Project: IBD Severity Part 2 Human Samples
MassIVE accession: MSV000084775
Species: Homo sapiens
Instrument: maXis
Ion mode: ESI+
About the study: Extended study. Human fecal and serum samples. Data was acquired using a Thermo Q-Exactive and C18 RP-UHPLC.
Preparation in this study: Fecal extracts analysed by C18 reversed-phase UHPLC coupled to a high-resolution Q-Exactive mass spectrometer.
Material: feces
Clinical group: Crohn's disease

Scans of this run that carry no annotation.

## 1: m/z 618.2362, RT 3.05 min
86.095 Th / 47
125.990 Th / 61
229.132 Th / 50
245.055 Th / 38
287.951 Th / 45
290.928 Th / 60
291.937 Th / 50
331.952 Th / 54
341.174 Th / 38
350.886 Th / 40
351.958 Th / 46
353.954 Th / 76
354.941 Th / 66
373.960 Th / 80
391.980 Th / 39
393.970 Th / 127
413.980 Th / 92
415.975 Th / 106
455.986 Th / 227
457.989 Th / 47
475.996 Th / 292
477.992 Th / 468
479.002 Th / 41
494.004 Th / 38
506.033 Th / 38
540.005 Th / 1000
541.016 Th / 144
558.016 Th / 305

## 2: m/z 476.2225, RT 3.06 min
177.054 Th / 153
221.081 Th / 1000
222.084 Th / 154

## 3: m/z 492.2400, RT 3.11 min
72.083 Th / 110
74.058 Th / 78
114.090 Th / 75
120.081 Th / 47
129.066 Th / 91
130.065 Th / 90
159.087 Th / 58
159.112 Th / 918
160.118 Th / 159
185.093 Th / 58
187.107 Th / 263
188.070 Th / 1000
188.111 Th / 78
189.074 Th / 114
195.113 Th / 54
205.096 Th / 575
206.099 Th / 143
211.115 Th / 46
215.132 Th / 58
243.133 Th / 69
245.094 Th / 149
260.140 Th / 179
288.155 Th / 74
306.146 Th / 480
307.152 Th / 60
309.795 Th / 54
387.203 Th / 51
490.185 Th / 47

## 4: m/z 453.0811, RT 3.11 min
177.072 Th / 34
182.182 Th / 37
205.066 Th / 61
223.074 Th / 251
250.052 Th / 31
251.071 Th / 178
252.073 Th / 50
269.081 Th / 1000
270.084 Th / 180
271.087 Th / 57

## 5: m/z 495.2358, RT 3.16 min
84.042 Th / 43
110.071 Th / 54
133.088 Th / 40
159.113 Th / 68
176.072 Th / 46
194.116 Th / 53
205.098 Th / 59
254.146 Th / 47
323.103 Th / 43
342.996 Th / 39
357.115 Th / 41
387.012 Th / 39
437.233 Th / 225
477.113 Th / 44
493.220 Th / 45
495.240 Th / 1000

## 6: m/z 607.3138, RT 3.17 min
86.096 Th / 138
101.069 Th / 119
130.064 Th / 102
159.093 Th / 276
213.122 Th / 83
255.145 Th / 224
269.086 Th / 61
272.177 Th / 1000
273.175 Th / 91
283.147 Th / 83
284.144 Th / 81
300.171 Th / 529
301.180 Th / 78
385.261 Th / 80
428.230 Th / 149
448.735 Th / 69
449.231 Th / 145
449.737 Th / 69
457.733 Th / 76
458.242 Th / 90
458.735 Th / 81
514.298 Th / 83
587.332 Th / 63
598.311 Th / 80
598.802 Th / 95
599.308 Th / 272
605.243 Th / 58
607.321 Th / 268

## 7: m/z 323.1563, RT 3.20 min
81.059 Th / 75
96.080 Th / 79
122.058 Th / 45
124.075 Th / 350
136.074 Th / 1000
137.079 Th / 127
164.070 Th / 953
165.073 Th / 83
189.040 Th / 48
216.121 Th / 55

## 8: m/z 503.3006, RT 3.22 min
72.079 Th / 52
86.095 Th / 54
87.043 Th / 71
87.098 Th / 48
89.059 Th / 1000
131.070 Th / 86
133.085 Th / 632
134.088 Th / 62
171.111 Th / 50
173.126 Th / 99
177.112 Th / 189
201.122 Th / 36
212.137 Th / 43
227.139 Th / 38
228.131 Th / 53
240.135 Th / 50
244.121 Th / 39
251.089 Th / 57
254.152 Th / 68
272.156 Th / 46
273.139 Th / 47
325.220 Th / 44
377.098 Th / 37
440.300 Th / 36
451.883 Th / 46

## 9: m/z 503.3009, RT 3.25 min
84.081 Th / 35
86.096 Th / 65
87.044 Th / 76
89.060 Th / 1000
117.091 Th / 39
128.105 Th / 73
131.068 Th / 71
133.086 Th / 820
134.090 Th / 48
137.059 Th / 40
159.077 Th / 36
171.111 Th / 126
173.132 Th / 44
177.114 Th / 98
201.117 Th / 44
236.125 Th / 43
240.133 Th / 43
244.165 Th / 67
254.149 Th / 49
272.158 Th / 53
295.071 Th / 35
324.046 Th / 37
325.216 Th / 38
373.142 Th / 35
435.151 Th / 35

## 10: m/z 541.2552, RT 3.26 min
107.047 Th / 54
481.264 Th / 122
482.256 Th / 51
483.272 Th / 36
539.268 Th / 1000

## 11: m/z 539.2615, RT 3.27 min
137.097 Th / 36
318.155 Th / 29
367.114 Th / 27
412.110 Th / 24
442.140 Th / 24
444.105 Th / 32
481.259 Th / 140
482.274 Th / 66
507.260 Th / 24
536.295 Th / 25
537.227 Th / 26
539.266 Th / 1000

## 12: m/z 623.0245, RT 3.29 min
289.943 Th / 55
290.925 Th / 49
329.962 Th / 36
331.958 Th / 77
349.968 Th / 43
351.963 Th / 37
352.951 Th / 41
393.972 Th / 147
413.970 Th / 44
415.969 Th / 70
455.987 Th / 116
475.993 Th / 139
477.993 Th / 244
540.010 Th / 758
541.009 Th / 106
558.016 Th / 346
559.017 Th / 40
602.022 Th / 38
623.031 Th / 1000

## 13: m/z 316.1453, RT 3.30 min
132.079 Th / 204
142.064 Th / 109
144.080 Th / 373
159.090 Th / 1000
161.066 Th / 147
170.062 Th / 267
214.109 Th / 109
236.126 Th / 130
236.941 Th / 110
250.941 Th / 170
260.163 Th / 126
301.157 Th / 168

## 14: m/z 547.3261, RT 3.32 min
70.065 Th / 45
87.045 Th / 46
89.059 Th / 886
113.023 Th / 33
117.090 Th / 31
131.069 Th / 33
133.086 Th / 1000
134.090 Th / 59
157.048 Th / 119
177.111 Th / 188

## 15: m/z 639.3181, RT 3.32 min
86.096 Th / 90
120.081 Th / 79
187.146 Th / 52
215.136 Th / 53
218.102 Th / 60
236.113 Th / 51
242.153 Th / 83
263.136 Th / 335
265.157 Th / 209
279.134 Th / 177
293.145 Th / 56
295.164 Th / 199
313.176 Th / 155
323.158 Th / 256
331.190 Th / 186
332.194 Th / 53
341.169 Th / 190
343.193 Th / 68
349.195 Th / 66
359.183 Th / 80
426.198 Th / 67
440.219 Th / 132
470.226 Th / 116
506.244 Th / 52
555.275 Th / 100
569.314 Th / 1000
570.318 Th / 386
571.318 Th / 92

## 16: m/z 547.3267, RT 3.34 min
87.042 Th / 37
89.059 Th / 916
90.063 Th / 82
133.085 Th / 1000
134.089 Th / 117
136.080 Th / 39
157.053 Th / 57
175.095 Th / 66
177.112 Th / 341
284.127 Th / 44
319.235 Th / 42
451.652 Th / 39

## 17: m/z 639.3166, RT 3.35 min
86.097 Th / 174
116.070 Th / 329
120.080 Th / 108
215.140 Th / 184
218.102 Th / 179
221.128 Th / 112
251.139 Th / 116
263.137 Th / 820
264.143 Th / 163
265.155 Th / 219
269.150 Th / 165
279.137 Th / 330
293.155 Th / 157
295.164 Th / 581
297.146 Th / 133
313.177 Th / 253
323.159 Th / 362
324.161 Th / 114
331.188 Th / 312
341.172 Th / 253
359.182 Th / 162
426.204 Th / 137
440.217 Th / 162
470.230 Th / 323
569.318 Th / 1000
570.324 Th / 281
571.323 Th / 110
585.299 Th / 121

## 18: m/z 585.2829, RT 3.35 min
83.049 Th / 47
293.149 Th / 30
352.115 Th / 31
359.141 Th / 35
525.287 Th / 126
526.291 Th / 33
583.294 Th / 1000

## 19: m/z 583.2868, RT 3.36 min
283.148 Th / 207
402.161 Th / 197
416.932 Th / 193
525.294 Th / 1000

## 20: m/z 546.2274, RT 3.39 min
103.038 Th / 155
157.048 Th / 32
383.115 Th / 39
427.138 Th / 54
472.141 Th / 37
487.160 Th / 1000
488.162 Th / 282
489.165 Th / 62
546.233 Th / 78

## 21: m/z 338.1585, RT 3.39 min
107.051 Th / 355
136.077 Th / 291
176.999 Th / 153
196.100 Th / 185
205.126 Th / 204
232.084 Th / 175
254.110 Th / 167
268.097 Th / 190
314.145 Th / 303
335.658 Th / 286
338.159 Th / 1000

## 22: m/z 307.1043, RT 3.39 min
115.053 Th / 54
142.064 Th / 61
146.059 Th / 68
167.059 Th / 50
170.061 Th / 30
233.110 Th / 45
261.102 Th / 1000
262.108 Th / 234
263.110 Th / 51
307.106 Th / 114

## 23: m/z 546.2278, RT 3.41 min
103.039 Th / 224
181.051 Th / 31
225.075 Th / 175
289.067 Th / 36
333.097 Th / 350
334.098 Th / 69
351.085 Th / 69
355.114 Th / 58
383.113 Th / 98
411.107 Th / 251
412.110 Th / 79
413.123 Th / 37
427.139 Th / 59
429.125 Th / 30
455.131 Th / 59
487.160 Th / 1000
488.163 Th / 314
489.166 Th / 64
546.235 Th / 86

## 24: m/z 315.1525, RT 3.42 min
89.060 Th / 28
100.990 Th / 29
120.080 Th / 34
129.054 Th / 33
145.016 Th / 77
161.064 Th / 71
163.028 Th / 36
174.071 Th / 92
181.040 Th / 35
183.078 Th / 94
189.044 Th / 110
196.085 Th / 94
205.089 Th / 65
207.053 Th / 139
218.098 Th / 102
233.069 Th / 222
240.113 Th / 129
249.118 Th / 32
251.083 Th / 76
252.081 Th / 36
259.086 Th / 31
262.120 Th / 45
271.127 Th / 115
277.093 Th / 136
293.141 Th / 239
294.147 Th / 28
303.108 Th / 50
315.155 Th / 1000

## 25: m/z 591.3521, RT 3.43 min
73.063 Th / 46
86.010 Th / 37
87.044 Th / 144
89.059 Th / 998
120.081 Th / 61
131.073 Th / 67
133.086 Th / 1000
136.076 Th / 43
177.110 Th / 256
178.114 Th / 40
197.132 Th / 45
229.152 Th / 38
294.116 Th / 37

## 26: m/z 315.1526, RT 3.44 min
89.059 Th / 116
120.081 Th / 124
121.028 Th / 102
147.043 Th / 96
161.063 Th / 183
163.029 Th / 79
181.035 Th / 81
183.083 Th / 102
188.917 Th / 97
189.043 Th / 226
189.077 Th / 87
196.086 Th / 191
205.086 Th / 114
207.056 Th / 79
218.099 Th / 105
226.066 Th / 77
233.071 Th / 302
240.112 Th / 122
251.079 Th / 178
262.087 Th / 77
262.142 Th / 83
271.128 Th / 246
277.099 Th / 163
286.046 Th / 100
293.144 Th / 571
295.185 Th / 82
315.156 Th / 1000

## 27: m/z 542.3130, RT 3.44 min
70.063 Th / 71
86.097 Th / 84
103.039 Th / 43
139.085 Th / 41
142.937 Th / 40
155.081 Th / 69
173.092 Th / 66
181.049 Th / 69
183.075 Th / 83
183.152 Th / 43
201.089 Th / 194
225.078 Th / 100
229.155 Th / 1000
230.157 Th / 145
333.098 Th / 61
334.100 Th / 60
342.238 Th / 38
383.115 Th / 40
411.112 Th / 104
429.147 Th / 38
455.131 Th / 45
472.140 Th / 38
487.158 Th / 349
488.164 Th / 52
539.294 Th / 40
540.170 Th / 42
540.230 Th / 34
540.307 Th / 37

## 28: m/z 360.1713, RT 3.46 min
86.097 Th / 85
175.036 Th / 60
199.185 Th / 66
299.052 Th / 83
335.156 Th / 63
335.657 Th / 66
357.669 Th / 164
358.145 Th / 58
360.175 Th / 1000

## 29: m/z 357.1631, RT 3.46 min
86.096 Th / 448
90.977 Th / 162
161.065 Th / 160
183.079 Th / 187
233.066 Th / 126
235.064 Th / 132
245.185 Th / 177
251.082 Th / 122
260.115 Th / 277
277.100 Th / 372
294.083 Th / 164
313.143 Th / 143
321.119 Th / 151
335.155 Th / 752
335.657 Th / 307
357.165 Th / 1000

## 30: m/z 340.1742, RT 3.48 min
72.079 Th / 16
87.045 Th / 18
133.086 Th / 29
161.067 Th / 22
164.073 Th / 24
165.070 Th / 22
189.047 Th / 19
207.051 Th / 16
215.022 Th / 27
233.069 Th / 19
234.939 Th / 18
244.102 Th / 14
251.088 Th / 27
268.015 Th / 16
277.095 Th / 21
304.113 Th / 18
315.661 Th / 44
316.156 Th / 29
337.166 Th / 16
337.671 Th / 205
338.170 Th / 53
338.672 Th / 31
340.177 Th / 1000

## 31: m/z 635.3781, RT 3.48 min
87.044 Th / 122
89.059 Th / 644
120.082 Th / 32
131.070 Th / 99
133.086 Th / 1000
134.089 Th / 89
135.096 Th / 30
175.096 Th / 60
177.112 Th / 326
178.113 Th / 40
221.137 Th / 80
265.159 Th / 43

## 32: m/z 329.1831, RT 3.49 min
67.016 Th / 87
84.959 Th / 79
89.060 Th / 780
133.086 Th / 1000
134.087 Th / 61
144.076 Th / 266
173.077 Th / 76
177.112 Th / 434
214.049 Th / 61
221.136 Th / 156
250.031 Th / 67
280.939 Th / 83
287.149 Th / 140
297.189 Th / 58
305.879 Th / 66

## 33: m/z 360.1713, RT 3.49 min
86.096 Th / 202
132.045 Th / 87
199.178 Th / 91
204.062 Th / 565
205.064 Th / 145
206.042 Th / 173
206.118 Th / 94
270.992 Th / 87
277.098 Th / 99
284.095 Th / 123
341.062 Th / 99
360.173 Th / 1000

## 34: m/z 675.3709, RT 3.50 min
133.087 Th / 33
454.775 Th / 37
461.177 Th / 33
465.226 Th / 47
673.261 Th / 37
673.342 Th / 1000

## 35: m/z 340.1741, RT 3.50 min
84.084 Th / 24
84.960 Th / 38
89.063 Th / 35
116.070 Th / 24
124.074 Th / 26
136.074 Th / 60
163.030 Th / 29
164.070 Th / 153
165.074 Th / 85
174.075 Th / 26
183.091 Th / 32
184.080 Th / 24
204.098 Th / 21
220.919 Th / 30
233.072 Th / 35
234.068 Th / 27
257.138 Th / 27
272.142 Th / 23
294.144 Th / 25
315.656 Th / 42
316.154 Th / 47
320.901 Th / 32
321.119 Th / 42
323.152 Th / 23
329.093 Th / 23
337.670 Th / 170
338.169 Th / 62
340.178 Th / 1000

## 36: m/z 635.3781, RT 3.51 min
87.043 Th / 84
89.060 Th / 867
131.073 Th / 44
133.086 Th / 1000
134.090 Th / 42
166.090 Th / 35
175.097 Th / 38
177.112 Th / 437
178.115 Th / 51
423.147 Th / 30
579.205 Th / 56
635.380 Th / 36

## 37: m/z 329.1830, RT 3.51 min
89.061 Th / 1000
133.086 Th / 794
137.069 Th / 180
144.073 Th / 162
165.083 Th / 178
174.065 Th / 216
177.106 Th / 345
219.110 Th / 165
233.022 Th / 147
280.938 Th / 155

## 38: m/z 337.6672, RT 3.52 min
89.059 Th / 43
124.076 Th / 115
136.075 Th / 179
164.070 Th / 1000
165.073 Th / 99
182.080 Th / 463
189.044 Th / 76
196.084 Th / 94
218.095 Th / 67
233.065 Th / 36
251.080 Th / 57
277.096 Th / 82
293.142 Th / 36
315.154 Th / 94
315.663 Th / 34
316.156 Th / 39
316.671 Th / 31
337.669 Th / 139

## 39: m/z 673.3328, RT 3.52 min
120.081 Th / 74
182.084 Th / 51
410.198 Th / 36
671.345 Th / 1000
673.339 Th / 235

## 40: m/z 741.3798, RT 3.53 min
740.349 Th / 5
741.193 Th / 5
741.387 Th / 1000

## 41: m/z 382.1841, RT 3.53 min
233.061 Th / 18
257.038 Th / 16
260.125 Th / 17
263.100 Th / 17
274.042 Th / 17
300.056 Th / 18
324.900 Th / 16
337.660 Th / 18
347.167 Th / 21
379.184 Th / 45
379.681 Th / 53
380.180 Th / 20
382.188 Th / 1000

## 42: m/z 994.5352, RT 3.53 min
671.325 Th / 40
672.328 Th / 46
768.377 Th / 1000
768.485 Th / 32
769.382 Th / 469
770.392 Th / 40

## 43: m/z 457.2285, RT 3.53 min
86.097 Th / 58
98.058 Th / 42
137.061 Th / 50
177.111 Th / 31
200.108 Th / 36
221.080 Th / 1000
222.083 Th / 105
303.097 Th / 37
332.097 Th / 50
333.100 Th / 34
369.136 Th / 39
370.138 Th / 53
381.133 Th / 359
382.138 Th / 115
399.145 Th / 280
400.146 Th / 91
401.160 Th / 351
432.217 Th / 31
454.223 Th / 125
454.726 Th / 83
455.170 Th / 36
455.227 Th / 56
457.234 Th / 167

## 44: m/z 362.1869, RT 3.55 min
86.096 Th / 6
87.044 Th / 6
89.059 Th / 26
133.087 Th / 13
152.057 Th / 5
166.089 Th / 5
177.111 Th / 12
189.047 Th / 7
196.086 Th / 6
207.048 Th / 7
217.085 Th / 5
218.096 Th / 6
233.068 Th / 13
251.083 Th / 7
277.094 Th / 12
304.113 Th / 5
315.662 Th / 6
337.667 Th / 19
338.174 Th / 5
359.183 Th / 28
359.685 Th / 104
360.183 Th / 37
362.190 Th / 1000

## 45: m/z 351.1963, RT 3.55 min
87.044 Th / 38
89.059 Th / 1000
91.063 Th / 33
122.063 Th / 68
131.071 Th / 30
133.085 Th / 667
134.088 Th / 52
135.101 Th / 38
144.077 Th / 162
166.085 Th / 59
175.095 Th / 35
177.111 Th / 322
178.118 Th / 38
221.137 Th / 142
347.169 Th / 65

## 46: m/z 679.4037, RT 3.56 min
87.042 Th / 67
89.059 Th / 824
90.062 Th / 38
117.090 Th / 39
131.069 Th / 83
133.085 Th / 1000
134.087 Th / 70
175.097 Th / 86
177.112 Th / 378
178.116 Th / 68
221.136 Th / 48
265.164 Th / 36
679.406 Th / 35

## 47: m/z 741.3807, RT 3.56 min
84.048 Th / 25
215.143 Th / 26
550.216 Th / 24
557.153 Th / 21
583.524 Th / 20
703.366 Th / 27
739.305 Th / 25
741.387 Th / 1000

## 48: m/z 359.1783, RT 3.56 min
89.059 Th / 40
133.085 Th / 38
161.064 Th / 18
174.073 Th / 15
177.112 Th / 29
183.077 Th / 35
189.042 Th / 19
196.084 Th / 45
199.184 Th / 14
205.092 Th / 11
207.055 Th / 23
218.097 Th / 69
225.068 Th / 12
233.072 Th / 39
240.111 Th / 63
251.080 Th / 37
262.122 Th / 25
271.133 Th / 18
277.097 Th / 69
284.143 Th / 15
303.110 Th / 17
315.158 Th / 49
321.122 Th / 49
322.129 Th / 12
328.165 Th / 12
337.170 Th / 136
337.671 Th / 25
359.182 Th / 1000

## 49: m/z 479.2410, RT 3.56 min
116.070 Th / 30
129.101 Th / 28
186.080 Th / 22
358.872 Th / 23
385.132 Th / 21
417.102 Th / 22
460.105 Th / 27
463.238 Th / 31
476.237 Th / 211
476.737 Th / 90
477.272 Th / 54
479.247 Th / 1000

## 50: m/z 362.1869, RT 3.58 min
86.098 Th / 12
89.061 Th / 8
133.082 Th / 11
167.004 Th / 8
189.043 Th / 9
193.063 Th / 9
219.101 Th / 9
227.105 Th / 11
233.069 Th / 12
252.083 Th / 9
292.101 Th / 8
306.664 Th / 7
307.098 Th / 7
337.174 Th / 8
337.672 Th / 27
338.180 Th / 11
338.917 Th / 7
349.165 Th / 7
349.792 Th / 7
359.180 Th / 31
359.684 Th / 144
360.181 Th / 31
360.686 Th / 8
362.190 Th / 1000

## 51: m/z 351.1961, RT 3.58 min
73.028 Th / 43
73.067 Th / 68
87.044 Th / 97
89.059 Th / 1000
90.065 Th / 74
102.068 Th / 49
124.074 Th / 50
131.073 Th / 44
133.085 Th / 583
144.077 Th / 129
166.088 Th / 65
173.079 Th / 56
177.111 Th / 294
198.889 Th / 42
278.219 Th / 46
290.941 Th / 49
